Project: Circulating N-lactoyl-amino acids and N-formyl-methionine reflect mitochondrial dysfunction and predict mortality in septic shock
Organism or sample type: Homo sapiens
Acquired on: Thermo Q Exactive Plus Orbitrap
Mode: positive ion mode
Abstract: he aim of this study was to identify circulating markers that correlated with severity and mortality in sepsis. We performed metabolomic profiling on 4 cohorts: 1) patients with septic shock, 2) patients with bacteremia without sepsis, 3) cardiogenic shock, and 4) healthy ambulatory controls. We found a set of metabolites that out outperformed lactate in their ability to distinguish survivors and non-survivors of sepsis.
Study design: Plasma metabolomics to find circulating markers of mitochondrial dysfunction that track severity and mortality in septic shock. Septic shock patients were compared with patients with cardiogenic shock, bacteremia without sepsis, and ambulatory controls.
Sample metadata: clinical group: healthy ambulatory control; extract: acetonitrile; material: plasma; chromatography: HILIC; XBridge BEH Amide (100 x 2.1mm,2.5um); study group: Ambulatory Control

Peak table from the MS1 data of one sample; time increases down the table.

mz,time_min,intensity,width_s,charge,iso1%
157.061,6.87,2.0e5,62,-,-
257.074,6.87,1.7e5,26,-,-
351.188,6.87,1.7e5,6,-,-
256.300,6.87,1.5e5,192,-,-
375.188,6.87,1.4e5,4,-,-
316.103,6.87,9.7e4,5,-,-
409.104,6.87,9.4e4,5,-,-
98.071,6.87,9.3e4,323,-,-
390.982,6.87,9.1e4,13,-,-
357.208,6.87,9.0e4,6,-,-
132.085,6.87,8.6e4,7,-,-
367.207,6.87,7.6e4,5,-,-
211.069,6.87,6.9e4,19,-,-
76.076,6.87,6.6e4,37,-,-
677.053,6.87,6.4e4,7,-,-
567.036,6.87,6.3e4,7,-,-
160.080,6.87,6.2e4,11,-,-
161.038,6.87,5.9e4,8,-,-
226.106,6.87,5.9e4,7,-,-
425.066,6.87,5.7e4,4,-,-
309.129,6.87,5.6e4,9,-,-
275.094,6.87,4.5e4,26,-,-
177.087,6.89,8.4e5,43,1,7
191.103,6.89,5.9e5,43,1,9
347.018,6.89,5.6e5,17,1,12
351.213,6.89,4.8e5,5,-,-
88.076,6.89,4.5e5,12,-,-
351.013,6.89,4.3e5,22,1,15
419.177,6.89,3.2e5,7,-,-
357.233,6.89,2.4e5,5,-,-
367.991,6.89,2.3e5,32,-,-
132.077,6.89,1.9e5,43,-,-
100.076,6.89,1.6e5,105,-,-
171.076,6.89,1.6e5,38,-,-
337.195,6.89,1.4e5,6,-,-
396.990,6.89,1.3e5,17,-,-
370.999,6.89,1.3e5,30,-,-
198.037,6.89,8.7e4,27,-,-
126.103,6.89,8.5e4,41,-,-
302.020,6.89,8.3e4,13,-,-
182.081,6.89,7.7e4,24,-,-
129.102,6.89,7.5e4,13,-,-
387.151,6.89,6.8e4,5,-,-
318.130,6.89,5.7e4,11,-,-
135.096,6.89,5.5e4,30,-,-
154.061,6.89,4.8e4,64,-,-
148.097,6.91,4.8e4,47,-,-
84.045,6.93,6.2e5,67,-,-
342.188,6.93,4.2e5,6,-,-
359.043,6.93,2.6e5,29,-,-
246.156,6.93,1.7e5,6,-,-
81.045,6.93,8.1e4,112,-,-
450.158,6.93,7.6e4,5,-,-
170.085,6.93,7.4e4,12,-,-
258.980,6.93,7.2e4,68,-,-
217.130,6.93,6.8e4,5,-,-
248.160,6.93,5.8e4,5,-,-
249.072,6.93,5.3e4,5,-,-
345.022,6.93,4.8e4,8,-,-
348.070,6.93,4.6e4,24,-,-
176.103,6.95,3.8e5,32,-,-
317.056,6.95,3.4e5,288,-,-
232.140,6.95,2.0e5,6,-,-
300.167,6.95,1.4e5,7,-,-
527.158,6.95,1.3e5,6,-,-
522.203,6.95,1.2e5,7,-,-
381.026,6.95,9.3e4,27,-,-
170.099,6.95,8.4e4,26,-,-
109.076,6.95,7.2e4,47,-,-
457.010,6.95,5.7e4,13,-,-
451.005,6.95,5.7e4,58,-,-
317.132,6.95,5.5e4,7,-,-
315.272,6.95,5.2e4,6,-,-
478.992,6.95,4.8e4,13,-,-
347.122,6.97,1.1e5,10,-,-
239.139,6.99,1.3e5,9,-,-
281.049,6.99,7.0e4,62,-,-
96.068,6.99,6.9e4,42,-,-
304.162,7.01,2.0e5,10,-,-
332.193,7.01,1.4e5,7,-,-
386.124,7.01,5.0e4,64,-,-
110.071,7.03,1.0e6,39,-,-
247.140,7.03,8.9e5,6,1,9
291.155,7.03,8.0e5,6,1,12
297.175,7.03,4.3e5,6,-,-
219.134,7.03,3.7e5,6,-,-
331.147,7.03,3.2e5,11,-,-
255.134,7.03,1.8e5,7,-,-
171.090,7.03,1.3e5,44,-,-
255.047,7.03,9.7e4,13,-,-
120.011,7.03,9.6e4,43,-,-
319.161,7.03,9.1e4,9,-,-
157.074,7.03,8.1e4,31,-,-
353.142,7.03,6.8e4,10,-,-
156.593,7.03,6.2e4,6,-,-
284.172,7.03,6.1e4,17,-,-
320.035,7.03,5.2e4,23,-,-
318.177,7.03,4.6e4,10,-,-
314.182,7.06,1.7e5,6,-,-
84.081,7.06,1.2e5,12,-,-
571.069,7.06,1.1e5,11,-,-
593.051,7.06,8.3e4,14,-,-
151.984,7.06,7.4e4,11,-,-
577.086,7.06,6.5e4,10,-,-
218.109,7.06,6.2e4,7,-,-
273.144,7.06,6.0e4,6,-,-
189.123,7.06,5.4e4,11,-,-
284.995,7.08,4.9e5,17,1,5
306.977,7.08,1.6e5,17,-,-
170.100,7.08,8.3e4,32,-,-
375.099,7.08,7.5e4,62,-,-
300.969,7.08,6.4e4,21,-,-
193.010,7.08,5.8e4,12,-,-
177.999,7.08,5.3e4,15,-,-
155.043,7.08,5.2e4,58,-,-
346.970,7.08,4.8e4,15,-,-
122.027,7.08,4.7e4,12,-,-
169.058,7.10,2.2e5,54,-,-
185.033,7.10,1.1e5,52,-,-
214.059,7.10,5.2e4,38,-,-
501.199,7.10,4.9e4,56,-,-
156.084,7.10,4.6e4,38,-,-
430.162,7.12,1.0e5,62,-,-
228.632,7.12,7.1e4,7,-,-
218.150,7.14,1.2e5,16,-,-
305.146,7.14,8.3e4,6,-,-
111.075,7.14,5.8e4,42,-,-
233.150,7.16,6.7e5,5,1,10
104.071,7.16,3.6e5,75,-,-
242.090,7.16,1.3e5,12,-,-
446.136,7.16,4.5e4,53,-,-
204.134,7.18,5.6e5,11,1,9
226.116,7.18,2.2e5,12,1,9
275.172,7.18,8.7e4,6,-,-
223.075,7.18,7.7e4,10,-,-
266.161,7.18,4.6e4,7,-,-
196.010,7.20,1.7e5,17,-,-
194.103,7.20,5.2e4,86,-,-
359.124,7.22,1.6e5,66,-,-
198.085,7.22,7.2e4,48,-,-
289.071,7.22,5.0e4,68,-,-
276.156,7.24,5.9e5,8,1,10
262.051,7.24,2.1e5,11,-,-
370.074,7.24,2.0e5,9,-,-
251.160,7.24,1.4e5,8,-,-
298.138,7.24,1.3e5,6,-,-
284.122,7.24,8.6e4,9,-,-
257.180,7.24,7.8e4,6,-,-
314.111,7.24,7.5e4,8,-,-
392.056,7.24,6.0e4,8,-,-
300.096,7.24,5.2e4,6,-,-
472.986,7.24,5.0e4,53,-,-
206.055,7.26,3.0e5,15,-,-
318.177,7.28,7.2e4,8,-,-
657.221,7.30,1.1e5,6,1,34
290.171,7.30,1.0e5,6,-,-
318.202,7.30,8.4e4,6,-,-
222.029,7.30,7.8e4,17,-,-
232.141,7.33,3.1e5,9,1,8
427.096,7.33,4.9e4,15,-,-
263.160,7.37,8.5e4,13,-,-
290.146,7.39,9.5e5,9,1,11
274.140,7.39,2.7e5,8,1,13
279.155,7.41,2.8e5,13,1,12
178.059,7.41,8.3e4,54,-,-
272.172,7.41,7.1e4,10,-,-
217.155,7.41,4.6e4,9,-,-
218.125,7.41,4.5e4,15,-,-
276.156,7.43,4.4e5,8,-,-
184.108,7.43,2.8e5,14,1,9
345.177,7.43,5.5e4,8,-,-
262.140,7.45,2.6e5,12,1,11
246.181,7.48,5.0e4,6,-,-
168.946,7.50,1.1e5,66,-,-
188.116,7.54,1.8e5,6,2,19
375.224,7.54,1.3e5,6,-,-
172.108,7.54,1.0e5,9,-,-
128.954,7.56,1.2e6,50,1,1
164.074,7.56,4.0e5,14,1,7
204.148,7.56,3.2e5,11,1,5
186.912,7.56,1.4e5,51,-,-
158.129,7.56,1.3e5,10,-,-
234.918,7.56,8.5e4,56,-,-
259.140,7.56,6.8e4,14,-,-
71.060,7.56,5.8e4,10,-,-
250.892,7.56,4.8e4,56,-,-
457.022,7.56,4.7e4,54,-,-
399.145,7.58,3.5e5,18,1,16
244.166,7.58,1.2e5,13,-,-
203.053,7.60,6.5e4,9,-,-
219.170,7.60,5.3e4,10,-,-
184.920,7.60,4.7e4,51,-,-
236.998,7.62,2.0e5,71,-,-
164.921,7.62,1.1e5,67,-,-
160.902,7.62,5.0e4,55,-,-
242.642,7.67,6.6e4,8,-,-
226.904,7.67,4.9e4,45,-,-
144.928,7.71,3.9e5,55,-,-
252.972,7.71,4.6e4,71,-,-
122.081,7.73,1.3e6,71,-,-
